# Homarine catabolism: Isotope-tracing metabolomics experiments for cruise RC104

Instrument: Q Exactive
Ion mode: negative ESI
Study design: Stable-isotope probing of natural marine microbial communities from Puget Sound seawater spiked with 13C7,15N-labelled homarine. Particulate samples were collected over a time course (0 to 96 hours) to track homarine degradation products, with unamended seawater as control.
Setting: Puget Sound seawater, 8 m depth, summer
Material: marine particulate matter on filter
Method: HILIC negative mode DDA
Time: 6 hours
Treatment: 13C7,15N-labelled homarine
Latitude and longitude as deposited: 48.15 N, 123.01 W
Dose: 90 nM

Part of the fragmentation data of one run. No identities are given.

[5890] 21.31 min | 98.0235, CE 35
```
(66.0086 18)
(70.0286 36)
(80.0242 32)
(98.0236 999)
```

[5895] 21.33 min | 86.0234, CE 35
```
(61.0847 25)
(62.0748 26)
(68.0130 32)
(86.0236 999)
```

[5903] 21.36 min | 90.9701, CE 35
```
(50.0024 112)
(59.9660 17)
(64.0180 14)
(65.0133 13)
(71.0027 7)
(71.0967 9)
(74.9896 127)
(90.9702 999)
```

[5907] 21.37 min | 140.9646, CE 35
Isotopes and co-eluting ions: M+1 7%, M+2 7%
```
(63.9612 66)
(74.9926 999)
(75.9933 25)
(83.0238 13)
(97.0394 13)
(99.0550 34)
(114.0086 33)
(140.9647 13)
```

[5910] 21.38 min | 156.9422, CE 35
```
(65.0133 40)
(74.9926 42)
(78.9721 13)
(79.9801 15)
(89.0134 17)
(90.9702 999)
(91.0290 17)
(92.0494 31)
(93.0527 153)
(115.0291 34)
(130.0401 108)
(134.9601 12)
(156.9429 47)
```

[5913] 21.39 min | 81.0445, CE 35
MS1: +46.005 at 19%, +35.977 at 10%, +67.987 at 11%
```
(64.0180 43)
(65.0133 169)
(73.9950 6)
(78.9579 9)
(81.0446 999)
```

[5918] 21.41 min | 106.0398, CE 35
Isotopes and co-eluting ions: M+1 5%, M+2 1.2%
```
(64.0181 109)
(65.0133 157)
(79.0290 8)
(106.0399 999)
```

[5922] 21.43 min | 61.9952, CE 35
```
(60.9920 9)
(61.9872 999)
(61.9953 496)
```

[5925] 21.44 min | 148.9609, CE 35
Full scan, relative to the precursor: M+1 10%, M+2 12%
```
(65.0132 18)
(65.9973 26)
(67.0291 10)
(74.9926 573)
(75.9934 18)
(81.0445 9)
(90.9701 7)
(106.0400 69)
(107.0240 11)
(108.0555 8)
(121.0508 8)
(122.0239 8)
(122.0349 19)
(148.9610 999)
```

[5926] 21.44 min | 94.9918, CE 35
```
(58.9707 26)
(68.0130 11)
(76.9689 500)
(78.9178 6)
(94.9919 999)
```

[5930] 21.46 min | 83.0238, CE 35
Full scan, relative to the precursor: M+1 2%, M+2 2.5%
```
(65.0133 19)
(65.9974 6)
(68.0004 6)
(83.0239 999)
```

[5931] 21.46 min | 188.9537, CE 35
```
(56.9946 25)
(65.0134 44)
(65.9973 30)
(74.9926 173)
(90.9702 59)
(106.0399 63)
(120.0555 27)
(132.9831 34)
(147.0667 72)
(148.0508 48)
(148.9610 999)
(162.0666 52)
(174.9405 112)
(188.9538 124)
```

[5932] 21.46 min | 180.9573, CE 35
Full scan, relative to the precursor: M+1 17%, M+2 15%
```
(74.9926 999)
(75.9934 26)
(82.0399 22)
(138.0660 11)
(140.9647 423)
(154.0402 19)
(158.9754 153)
(180.9574 37)
```

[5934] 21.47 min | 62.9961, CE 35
```
(60.9920 7)
(62.9962 999)
```

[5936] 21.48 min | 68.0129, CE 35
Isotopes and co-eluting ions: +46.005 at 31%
```
(50.0024 373)
(65.9974 30)
(68.0130 999)
```

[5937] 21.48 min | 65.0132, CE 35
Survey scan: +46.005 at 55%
```
(64.0055 24)
(65.0133 999)
```

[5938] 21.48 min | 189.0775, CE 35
```
(56.9946 34)
(65.0133 58)
(74.9926 159)
(90.9702 67)
(106.0399 70)
(120.0557 41)
(132.9833 33)
(147.0668 61)
(148.0507 70)
(148.9610 999)
(149.9619 54)
(162.0667 56)
(174.9407 90)
(189.0775 75)
```

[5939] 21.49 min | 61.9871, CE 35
```
(60.9920 9)
(61.9872 999)
(61.9953 480)
```

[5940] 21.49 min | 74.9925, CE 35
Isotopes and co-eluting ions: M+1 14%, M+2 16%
```
(59.9662 11)
(72.9920 6)
(74.9927 999)
```

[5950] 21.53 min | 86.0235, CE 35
```
(56.6233 31)
(58.0287 31)
(69.2933 28)
(72.2349 29)
(78.7246 29)
(78.8043 30)
(86.0236 999)
```

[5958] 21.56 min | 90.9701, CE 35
```
(50.0024 85)
(59.9661 15)
(64.0180 19)
(74.9895 116)
(87.9555 7)
(90.9702 999)
```

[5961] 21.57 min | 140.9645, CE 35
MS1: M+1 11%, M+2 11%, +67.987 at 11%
```
(63.9613 70)
(74.9926 999)
(75.9935 12)
(97.0396 15)
(99.0553 38)
(114.0089 30)
(140.9648 18)
```

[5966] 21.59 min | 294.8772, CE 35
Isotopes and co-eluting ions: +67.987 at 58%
```
(60.9919 100)
(72.8896 95)
(74.9926 537)
(85.9781 82)
(94.0941 94)
(188.9382 198)
(206.9501 158)
(228.9483 84)
(248.9017 264)
(261.8914 382)
(272.9100 162)
(276.9000 109)
(281.8872 999)
(294.8775 725)
```

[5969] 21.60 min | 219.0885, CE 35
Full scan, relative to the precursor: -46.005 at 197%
```
(63.0563 396)
(74.9927 999)
(82.0397 612)
(117.8710 389)
(123.0554 488)
(148.0512 429)
(152.9541 938)
(196.9368 454)
(215.2239 454)
```

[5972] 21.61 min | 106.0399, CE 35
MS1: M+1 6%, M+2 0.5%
```
(64.0181 114)
(65.0133 161)
(79.0290 10)
(106.0400 999)
```

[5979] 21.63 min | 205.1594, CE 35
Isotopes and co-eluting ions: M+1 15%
```
(56.9946 13)
(74.9926 17)
(76.9902 10)
(82.0400 10)
(90.9700 11)
(120.0554 9)
(136.0509 9)
(138.9136 18)
(148.9611 14)
(164.9390 20)
(178.0615 10)
(189.1283 8)
(190.9185 8)
(205.1594 999)
```

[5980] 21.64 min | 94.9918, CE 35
```
(58.9708 21)
(68.0130 15)
(76.9689 485)
(78.9176 5)
(94.9919 999)
```

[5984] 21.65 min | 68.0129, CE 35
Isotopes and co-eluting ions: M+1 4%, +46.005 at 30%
```
(50.0024 356)
(65.9973 29)
(68.0130 999)
```

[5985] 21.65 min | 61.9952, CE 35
```
(60.9920 9)
(61.9872 999)
(61.9953 473)
```

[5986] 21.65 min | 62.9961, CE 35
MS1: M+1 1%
```
(62.9962 999)
```

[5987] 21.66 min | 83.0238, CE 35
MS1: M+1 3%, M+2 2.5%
```
(56.0005 6)
(65.0133 22)
(65.9974 6)
(68.0004 7)
(83.0239 999)
```

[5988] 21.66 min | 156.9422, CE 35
```
(65.0134 34)
(74.9926 45)
(78.9722 13)
(79.9800 16)
(89.0134 17)
(90.9702 999)
(91.0289 14)
(92.0494 35)
(93.0527 162)
(115.0291 29)
(116.0245 10)
(130.0401 105)
(134.9604 13)
(156.9428 49)
```

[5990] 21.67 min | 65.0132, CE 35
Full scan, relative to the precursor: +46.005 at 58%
```
(64.0055 21)
(65.0133 999)
```

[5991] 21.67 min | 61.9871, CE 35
```
(60.9920 8)
(61.9872 999)
(61.9953 494)
```

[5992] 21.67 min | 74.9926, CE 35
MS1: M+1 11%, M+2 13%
```
(59.9661 11)
(72.9919 6)
(74.9926 999)
```

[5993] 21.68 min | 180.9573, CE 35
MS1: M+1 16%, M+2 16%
```
(74.9926 999)
(75.9934 14)
(82.0398 15)
(90.9670 10)
(138.0663 13)
(140.9646 466)
(141.9653 10)
(154.0402 17)
(158.9753 157)
(180.9570 37)
```

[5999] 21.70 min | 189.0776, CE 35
```
(65.0134 42)
(65.9973 31)
(74.9926 165)
(90.9702 51)
(106.0399 59)
(120.0557 37)
(132.9834 31)
(147.0668 61)
(148.0509 56)
(148.9611 999)
(149.9619 59)
(162.0667 35)
(174.9405 87)
(189.0778 64)
```

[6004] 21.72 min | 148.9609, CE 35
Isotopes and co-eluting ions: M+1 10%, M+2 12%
```
(65.0133 17)
(65.9973 25)
(74.9926 575)
(75.9933 12)
(81.0448 11)
(82.0398 9)
(90.9703 14)
(106.0399 90)
(107.0240 8)
(108.0555 14)
(121.0398 10)
(121.0507 11)
(122.0350 27)
(148.9610 999)
```

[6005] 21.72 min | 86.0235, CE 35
```
(59.0127 34)
(69.0102 29)
(86.0236 999)
```

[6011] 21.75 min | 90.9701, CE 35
```
(50.0024 102)
(51.9555 8)
(59.9662 12)
(64.0181 19)
(65.0132 10)
(74.9896 112)
(90.9702 999)
```

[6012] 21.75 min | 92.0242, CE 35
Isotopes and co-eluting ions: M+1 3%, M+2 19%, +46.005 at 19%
```
(50.0024 73)
(51.0058 17)
(64.0056 14)
(64.0181 12)
(65.0133 999)
(65.9974 12)
(92.0242 565)
```

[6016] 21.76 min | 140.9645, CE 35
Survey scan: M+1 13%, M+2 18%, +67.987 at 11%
```
(63.9613 52)
(74.9927 999)
(75.9934 24)
(83.8798 10)
(97.0395 12)
(99.0188 12)
(99.0552 33)
(105.1108 10)
(111.0191 10)
(114.0087 22)
(140.9648 23)
```

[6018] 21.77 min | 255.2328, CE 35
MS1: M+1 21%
```
(74.9926 22)
(82.0399 9)
(132.9835 8)
(148.9610 71)
(172.9761 15)
(174.9401 12)
(188.9538 26)
(192.9516 9)
(214.9333 33)
(228.9334 8)
(232.9443 18)
(236.9091 14)
(241.9112 29)
(255.2330 999)
```

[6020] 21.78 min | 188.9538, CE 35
```
(65.0133 34)
(65.9974 31)
(74.9927 170)
(82.0399 25)
(90.9702 65)
(106.0400 74)
(120.0558 31)
(147.0668 73)
(148.0509 58)
(148.9611 999)
(149.9619 27)
(162.0666 59)
(174.9405 87)
(188.9539 109)
```

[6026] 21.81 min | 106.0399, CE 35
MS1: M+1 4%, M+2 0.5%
```
(50.9653 5)
(64.0181 108)
(65.0133 156)
(79.0290 10)
(106.0399 999)
```

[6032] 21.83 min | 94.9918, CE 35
```
(58.9708 21)
(68.0130 16)
(76.9689 480)
(78.9177 6)
(94.9919 999)
```

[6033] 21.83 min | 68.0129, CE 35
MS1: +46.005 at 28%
```
(50.0024 353)
(65.9974 35)
(68.0130 999)
```

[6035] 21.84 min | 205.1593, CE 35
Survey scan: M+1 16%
```
(56.9946 17)
(74.9926 15)
(76.9901 7)
(82.0399 6)
(90.9701 13)
(136.0505 9)
(138.9134 16)
(148.9608 11)
(163.0618 7)
(164.9388 17)
(178.0615 11)
(189.1283 8)
(190.9182 7)
(205.1594 999)
```

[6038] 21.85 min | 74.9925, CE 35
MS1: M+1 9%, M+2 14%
```
(59.9662 14)
(74.9926 999)
```

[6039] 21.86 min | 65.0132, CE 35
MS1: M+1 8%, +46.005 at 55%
```
(64.0055 27)
(65.0133 999)
```

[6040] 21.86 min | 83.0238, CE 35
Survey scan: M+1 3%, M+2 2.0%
```
(56.0003 5)
(65.0133 19)
(68.0005 9)
(83.0239 999)
```

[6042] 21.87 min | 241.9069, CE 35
```
(61.9872 190)
(74.9927 999)
(75.9934 172)
(76.9902 109)
(94.9919 155)
(132.0561 97)
(175.9748 115)
(195.9191 197)
(215.0929 151)
(217.9141 158)
(226.9939 174)
(228.9055 370)
(228.9332 166)
(237.9104 147)
```

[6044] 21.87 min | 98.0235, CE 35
```
(66.0085 28)
(70.0286 26)
(80.0129 15)
(80.0242 33)
(98.0236 999)
```

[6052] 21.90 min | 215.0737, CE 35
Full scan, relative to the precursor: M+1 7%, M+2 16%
```
(65.9571 105)
(66.9649 201)
(74.9926 45)
(93.0527 37)
(142.9966 38)
(143.9999 54)
(144.0081 48)
(147.1000 89)
(148.9610 442)
(149.1157 119)
(174.9406 99)
(188.9540 41)
(192.9512 65)
(215.0738 999)
```

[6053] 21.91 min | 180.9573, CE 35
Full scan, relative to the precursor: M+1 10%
```
(74.9926 999)
(75.9934 17)
(82.0399 27)
(138.0662 10)
(140.9647 442)
(154.0402 27)
(158.9754 132)
(180.9576 44)
```

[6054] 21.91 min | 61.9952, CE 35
```
(60.9920 10)
(61.9872 999)
(61.9953 486)
```

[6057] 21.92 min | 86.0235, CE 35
```
(56.4432 26)
(58.0287 32)
(65.0333 29)
(66.4970 30)
(66.5569 40)
(66.6325 30)
(69.4608 30)
(70.5552 27)
(75.5425 27)
(82.2895 35)
(86.0236 999)
```

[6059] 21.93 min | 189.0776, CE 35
```
(65.0133 36)
(74.9926 172)
(90.9702 58)
(105.0447 28)
(106.0399 49)
(120.0557 33)
(132.9835 45)
(147.0667 59)
(148.0508 58)
(148.9610 999)
(149.9617 52)
(162.0665 51)
(174.9405 104)
(189.0777 72)
```

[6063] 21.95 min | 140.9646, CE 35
```
(63.9613 64)
(69.0942 10)
(72.0858 13)
(74.9926 999)
(75.9934 23)
(97.0397 18)
(99.0192 18)
(99.0553 34)
(114.0088 28)
(140.9647 19)
```

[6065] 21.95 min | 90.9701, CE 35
```
(50.0024 113)
(59.9661 9)
(63.9073 8)
(64.0181 22)
(64.0614 8)
(74.9896 114)
(78.9466 7)
(78.9751 11)
(90.9702 999)
```
